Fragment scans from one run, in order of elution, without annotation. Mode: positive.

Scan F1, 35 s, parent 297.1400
strong (>30%): 88.076 132.102 297.144
weak (<5%): 164.833

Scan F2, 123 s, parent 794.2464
strong (>30%): 196.060 224.055 242.066
medium (5-30%): 166.050 181.037 194.045 212.055
weak (<5%): 123.044 137.047 153.055 164.034 168.066 179.058 225.063 447.346

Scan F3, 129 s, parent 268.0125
strong (>30%): 84.960 268.013
medium (5-30%): 102.970 208.999 240.018
weak (<5%): 76.012 120.981 121.052 164.934 165.043 194.012 194.029 212.022 224.024 242.034 250.002 258.027

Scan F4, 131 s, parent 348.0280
strong (>30%): 181.990 209.985 239.995 255.990 265.975
medium (5-30%): 90.948 95.049 128.963 136.039 151.979 164.034 169.989 200.001 212.001 212.985 221.985 225.981 230.996 237.980 283.984 307.000 325.012

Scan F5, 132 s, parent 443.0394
strong (>30%): 84.960 240.019 277.997 296.007
medium (5-30%): 102.970 194.013 208.999 212.023 224.023 227.011 242.033 250.002 258.028 268.013
weak (<5%): 194.983 197.099 219.871 226.039 238.003 314.017

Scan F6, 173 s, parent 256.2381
strong (>30%): 84.960 232.928 250.939
medium (5-30%): 158.928 176.939 204.934 222.943

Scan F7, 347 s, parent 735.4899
strong (>30%): 134.982 184.073 623.500 735.493
medium (5-30%): 95.085 109.912 137.018 291.909 484.522 601.520

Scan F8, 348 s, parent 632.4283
strong (>30%): 211.097
medium (5-30%): 193.085 253.106 271.116 293.170 572.394
weak (<5%): 84.973 119.154 592.199

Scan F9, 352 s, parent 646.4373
strong (>30%): 646.430
medium (5-30%): 216.139 225.112 234.149 257.103 280.155 285.132 474.283 586.405
weak (<5%): 165.091 179.106 189.127 207.101 221.080 224.102 239.090 244.132 262.143 277.215 302.135 414.260 447.350

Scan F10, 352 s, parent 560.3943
strong (>30%): 199.097 560.392
medium (5-30%): 153.091 181.086 236.128 254.138 305.171 388.247 448.267 500.371
weak (<5%): 135.081 163.112 181.122 190.123 208.134 218.117 241.106 276.120 311.221 403.203 447.347 459.267

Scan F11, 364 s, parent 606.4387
strong (>30%): 217.123 258.149 276.159 322.166 336.180 434.289 606.435
medium (5-30%): 149.097 189.128 190.123 214.245 233.128 234.130 234.151 235.134 322.198 336.271 363.262 364.178 364.271 494.406 545.951

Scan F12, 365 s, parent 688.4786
strong (>30%): 688.476
medium (5-30%): 244.133 308.149 516.328 576.508 628.452
weak (<5%): 148.168 216.138 251.091 252.096 253.106 262.143 358.848 400.247 471.917

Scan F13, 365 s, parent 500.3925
strong (>30%): 167.034
medium (5-30%): 125.023 185.044 241.107
weak (<5%): 178.859 259.117 265.979

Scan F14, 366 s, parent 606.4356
strong (>30%): 322.165
medium (5-30%): 258.149 276.159 304.154 434.290 546.410
weak (<5%): 91.930 140.007 176.107 192.065 216.137 304.184

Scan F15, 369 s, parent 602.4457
strong (>30%): 209.081 255.087 602.439
medium (5-30%): 163.075 165.092 181.086 191.070 223.096 227.092 237.075 269.101 365.449 427.015 432.102 490.312
weak (<5%): 80.078 155.833 267.184

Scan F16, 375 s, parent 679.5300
strong (>30%): 279.134 391.260 521.393
medium (5-30%): 205.134 233.129 251.139 297.143 307.200 335.195 352.664 353.206 409.268 465.333 543.098 595.467 643.765 679.524
weak (<5%): 108.864 136.061 158.174 179.168

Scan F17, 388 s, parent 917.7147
strong (>30%): 917.721
medium (5-30%): 81.070 146.982 317.209 383.388 635.464 637.478 781.554
weak (<5%): 168.844

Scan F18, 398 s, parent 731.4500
strong (>30%): 731.461
medium (5-30%): 156.964 301.211 453.237 475.222 602.524
weak (<5%): 95.085 325.212 382.377 413.408 429.238 451.218

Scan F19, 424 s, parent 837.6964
strong (>30%): 244.133 246.149 290.140 336.144
medium (5-30%): 135.945 169.050 218.153 313.137 318.134 379.838 379.897 467.292 721.391
weak (<5%): 126.888 193.777

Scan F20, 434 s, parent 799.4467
strong (>30%): 731.461
medium (5-30%): 156.964 294.784 301.211 303.840 325.207 413.704 475.219 496.904
weak (<5%): 165.119

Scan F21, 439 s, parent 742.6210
strong (>30%): 169.050 241.071
medium (5-30%): 123.081 151.075 169.086 195.065 197.080 223.060 259.081
weak (<5%): 120.118 141.055 143.151 155.071 167.070 177.053 179.069 382.219 577.799 612.859 712.683

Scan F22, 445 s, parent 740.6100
strong (>30%): 149.060 239.055
medium (5-30%): 125.024 177.055 193.050 195.066 221.045
weak (<5%): 86.072 124.908 131.064 306.279 599.506

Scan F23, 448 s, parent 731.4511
strong (>30%): 731.460
medium (5-30%): 156.964 301.211 451.217 453.237 475.218 602.524
weak (<5%): 124.938 152.036 196.994 293.743 303.913 310.059 325.209 429.240

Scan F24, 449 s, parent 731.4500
strong (>30%): 156.964 301.211 453.239 475.220 602.522
medium (5-30%): 81.070 107.124 124.937 169.026 196.995 268.145 325.212 371.364 451.222 576.505 618.187 677.096 684.758

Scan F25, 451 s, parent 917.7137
strong (>30%): 917.723
medium (5-30%): 95.085 109.101 146.982 317.209 348.186 446.090 595.455 637.479

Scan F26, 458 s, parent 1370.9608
strong (>30%): 439.203 495.266 551.328 607.392 663.454
medium (5-30%): 383.141 708.510
weak (<5%): 327.078 440.207 496.268 551.513 608.391 664.454 948.981 1244.762

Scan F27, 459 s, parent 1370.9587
strong (>30%): 439.204 495.266 551.328 607.391 663.454
medium (5-30%): 383.140 708.510
weak (<5%): 91.924 211.214 270.925 327.076 496.267 551.245 608.392 664.447 733.691 831.630 1032.443 1190.099 1203.299 1216.679

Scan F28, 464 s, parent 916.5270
strong (>30%): 86.097 146.982 597.484 721.473 780.552
medium (5-30%): 90.977 91.925 158.965 226.950 575.504 650.391 789.463
weak (<5%): 81.070 97.956

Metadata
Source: Zea mays
Acquired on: Q-Exactive
Preparation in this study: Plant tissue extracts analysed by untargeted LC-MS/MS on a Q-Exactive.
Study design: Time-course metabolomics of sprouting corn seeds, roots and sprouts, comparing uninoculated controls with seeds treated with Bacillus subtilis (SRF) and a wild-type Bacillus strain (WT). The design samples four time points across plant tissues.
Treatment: uninoculated control
Material: root
Time: time point T4
Title: Corn Time Laps II
Accession: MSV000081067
